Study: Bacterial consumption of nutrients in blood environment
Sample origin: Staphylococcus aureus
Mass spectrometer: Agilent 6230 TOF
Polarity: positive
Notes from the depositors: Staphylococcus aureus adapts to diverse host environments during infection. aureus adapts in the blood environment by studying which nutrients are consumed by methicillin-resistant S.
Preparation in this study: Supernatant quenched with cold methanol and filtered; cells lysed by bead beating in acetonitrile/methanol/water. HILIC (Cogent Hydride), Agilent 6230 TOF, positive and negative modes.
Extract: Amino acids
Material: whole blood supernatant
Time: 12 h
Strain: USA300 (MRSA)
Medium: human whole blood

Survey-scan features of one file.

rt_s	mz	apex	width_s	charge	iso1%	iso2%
650	146.984	1.6e4	168	-	-	-
650	155.129	9.6e3	38	-	-	-
650	588.416	7.8e3	10	2	83	-
650	395.176	6.6e3	12	-	-	-
651	122.930	3.3e4	15	-	-	-
651	129.108	2.7e4	15	-	-	-
651	150.135	2.3e4	18	-	-	-
651	174.945	1.8e4	15	-	-	-
651	125.068	1.3e4	12	-	-	-
651	92.077	1.2e4	12	-	-	-
651	165.112	1.1e4	28	-	-	-
651	200.000	8.8e3	12	-	-	-
652	137.077	1.5e4	15	-	-	-
652	244.206	9.4e3	9	-	-	-
652	295.216	9.1e3	26	-	-	-
652	293.178	7.4e3	59	-	-	-
652	185.071	6.7e3	37	-	-	-
653	137.073	1.6e4	16	-	-	-
653	137.106	7.9e3	13	-	-	-
653	229.141	7.1e3	22	-	-	-
653	176.149	6.4e3	39	-	-	-
654	133.137	2.1e4	28	-	-	-
654	136.075	8.2e3	15	-	-	-
654	86.101	6.4e3	15	-	-	-
655	157.052	1.1e4	7	-	-	-
656	144.986	3.4e4	188	-	-	-
656	277.146	2.3e4	5	-	-	-
656	133.134	2.2e4	75	-	-	-
656	290.071	9.4e3	12	-	-	-
656	259.102	8.2e3	16	-	-	-
657	143.151	1.2e4	25	-	-	-
657	285.174	7.6e3	12	-	-	-
657	136.123	6.9e3	9	-	-	-
658	241.029	9.5e3	34	-	-	-
658	285.171	7.2e3	10	-	-	-
659	148.078	1.3e4	12	-	-	-
660	107.112	1.7e4	18	-	-	-
661	582.332	1.8e4	8	-	-	-
663	304.087	1.0e4	8	-	-	-
663	259.097	9.7e3	10	-	-	-
664	458.385	8.1e3	25	-	-	-
665	258.114	3.6e4	6	-	-	-
666	258.116	3.6e4	9	-	-	-
666	280.098	2.8e4	8	-	-	-
666	296.072	1.3e4	8	-	-	-
666	348.087	7.1e3	7	-	-	-
667	61.043	1.9e4	12	-	-	-
667	322.198	1.0e4	19	-	-	-
668	322.203	1.1e4	16	-	-	-
672	582.329	2.2e4	7	1	34	-
672	378.906	1.0e4	71	-	-	-
672	446.893	7.8e3	68	-	-	-
673	298.060	1.5e4	5	-	-	-
673	310.919	1.4e4	74	-	-	-
673	604.312	6.7e3	7	-	-	-
674	116.118	2.6e4	80	-	-	-
676	429.322	6.7e3	23	-	-	-
677	158.967	2.2e4	88	-	-	-
677	244.206	1.4e4	8	-	-	-
678	271.185	2.8e4	84	-	-	-
678	268.148	1.7e4	7	-	-	-
678	95.065	1.6e4	8	-	-	-
679	95.067	1.8e4	17	-	-	-
679	252.176	1.7e4	8	-	-	-
679	103.130	1.5e4	172	-	-	-
679	268.152	1.4e4	8	-	-	-
679	348.087	1.1e4	6	-	-	-
679	364.059	9.5e3	6	-	-	-
679	170.133	8.1e3	9	-	-	-
679	631.282	6.9e3	6	-	-	-
680	252.173	1.9e4	7	-	-	-
680	319.164	7.6e3	4	-	-	-
681	295.214	1.1e4	22	-	-	-
681	170.127	8.5e3	8	-	-	-
682	150.134	2.5e4	15	-	-	-
682	174.944	1.8e4	12	-	-	-
682	103.096	1.3e4	12	-	-	-
683	116.120	2.4e4	12	-	-	-
683	191.052	8.2e3	34	-	-	-
684	189.057	3.1e4	38	-	-	-
684	365.180	7.1e3	13	-	-	-
684	369.245	6.7e3	16	-	-	-
685	140.035	2.8e4	12	-	-	-
685	165.109	1.4e4	12	-	-	-
685	158.159	1.3e4	12	-	-	-
685	157.049	1.1e4	35	-	-	-
685	136.120	8.8e3	31	-	-	-
685	200.120	7.8e3	4	-	-	-
685	309.138	7.5e3	12	-	-	-
685	227.140	7.3e3	8	-	-	-
685	225.063	7.0e3	15	-	-	-
685	271.110	6.7e3	13	-	-	-
686	142.116	1.6e4	48	-	-	-
686	166.105	1.1e4	12	-	-	-
686	136.117	8.7e3	11	-	-	-
686	137.110	8.0e3	24	-	-	-
686	168.112	6.9e3	14	-	-	-
687	265.179	1.8e4	19	-	-	-
687	243.135	1.1e4	7	-	-	-
687	255.110	7.9e3	21	-	-	-
687	250.186	7.5e3	13	-	-	-
687	336.321	6.6e3	75	-	-	-
688	182.140	2.3e4	24	-	-	-
688	109.078	2.1e4	21	-	-	-
688	297.146	6.8e3	28	-	-	-
688	323.068	6.6e3	4	-	-	-
689	265.175	1.6e4	32	-	-	-
689	322.192	1.2e4	30	-	-	-
689	273.168	8.9e3	18	-	-	-
689	276.162	8.7e3	27	-	-	-
689	86.061	8.0e3	64	-	-	-
689	272.191	7.4e3	56	-	-	-
690	287.105	6.9e3	26	-	-	-
691	207.068	1.9e4	22	-	-	-
691	153.099	8.4e3	7	-	-	-
691	217.011	6.8e3	83	-	-	-
692	226.957	1.7e4	70	-	-	-
692	294.945	8.4e3	69	-	-	-
693	252.173	2.3e4	7	-	-	-
693	337.178	1.9e4	18	-	-	-
693	268.149	1.5e4	8	-	-	-
693	168.099	9.6e3	9	-	-	-
693	198.125	7.9e3	29	-	-	-
693	241.093	7.7e3	21	-	-	-
693	151.088	7.6e3	18	-	-	-
694	259.142	1.8e4	15	-	-	-
694	199.996	1.4e4	87	-	-	-
694	241.031	9.2e3	21	-	-	-
694	365.177	8.7e3	22	-	-	-
694	305.164	8.1e3	68	-	-	-
694	285.112	6.7e3	31	-	-	-
694	319.234	6.5e3	11	-	-	-
695	193.104	9.5e3	37	-	-	-
695	86.096	9.1e3	92	-	-	-
696	311.141	1.3e4	23	-	-	-
696	131.574	1.0e4	15	-	-	-
696	281.133	7.4e3	5	-	-	-
696	263.172	7.0e3	13	-	-	-
696	57.071	6.6e3	109	-	-	-
697	215.129	1.3e4	45	-	-	-
697	172.192	7.5e3	215	-	-	-
697	196.103	7.3e3	28	-	-	-
698	355.285	1.3e4	11	-	-	-
698	166.598	1.0e4	14	-	-	-
698	143.004	8.6e3	36	-	-	-
698	80.949	7.4e3	92	-	-	-
699	195.123	1.0e4	60	-	-	-
699	159.109	7.6e3	12	-	-	-
699	151.130	7.3e3	50	-	-	-
699	339.209	7.2e3	37	-	-	-
699	260.168	7.1e3	23	-	-	-
700	319.169	1.3e4	15	1	32	-
700	151.090	9.6e3	13	-	-	-
700	283.109	7.5e3	33	-	-	-
700	198.159	6.6e3	9	-	-	-
701	722.300	2.7e4	7	1	38	17
701	69.046	2.6e4	59	-	-	-
701	155.128	1.8e4	49	-	-	-
701	295.154	1.7e4	48	-	-	-
701	251.120	1.3e4	19	-	-	-
701	311.146	1.3e4	15	-	-	-
701	492.322	9.3e3	10	2	45	-
701	160.088	8.2e3	15	-	-	-
701	484.838	7.6e3	13	-	-	-
701	487.359	6.9e3	28	-	-	-
702	706.326	2.5e4	8	1	38	-
702	484.326	1.6e4	13	-	-	-
702	166.097	1.4e4	19	-	-	-
702	391.086	8.8e3	16	-	-	-
702	505.192	7.9e3	53	-	-	-
702	258.040	7.6e3	104	-	-	-
703	182.136	2.0e4	22	-	-	-
703	200.040	1.1e4	14	-	-	-
703	128.075	7.2e3	14	-	-	-
703	263.175	7.1e3	11	-	-	-
704	87.057	2.8e4	47	-	-	-
704	178.062	2.4e4	7	-	-	-
704	165.106	1.7e4	70	-	-	-
704	193.039	7.0e3	9	-	-	-
704	216.016	6.9e3	13	-	-	-
705	92.072	1.5e4	128	-	-	-
705	293.169	1.2e4	28	-	-	-
705	291.164	9.4e3	17	-	-	-
705	195.122	9.2e3	9	-	-	-
705	429.320	7.9e3	25	-	-	-
705	199.154	7.3e3	9	-	-	-
705	279.216	6.7e3	31	-	-	-
705	280.177	6.5e3	26	-	-	-
706	353.136	1.4e4	29	-	-	-
706	378.200	9.6e3	51	-	-	-
706	138.584	8.5e3	13	-	-	-
706	241.087	7.7e3	4	-	-	-
707	223.152	9.3e3	9	-	-	-
707	424.290	8.5e3	50	-	-	-
707	267.132	8.2e3	7	-	-	-
708	111.054	2.8e4	45	-	-	-
708	61.055	2.2e4	21	-	-	-
708	405.115	1.8e4	56	-	-	-
708	158.157	1.4e4	239	-	-	-
708	422.306	1.2e4	35	-	-	-
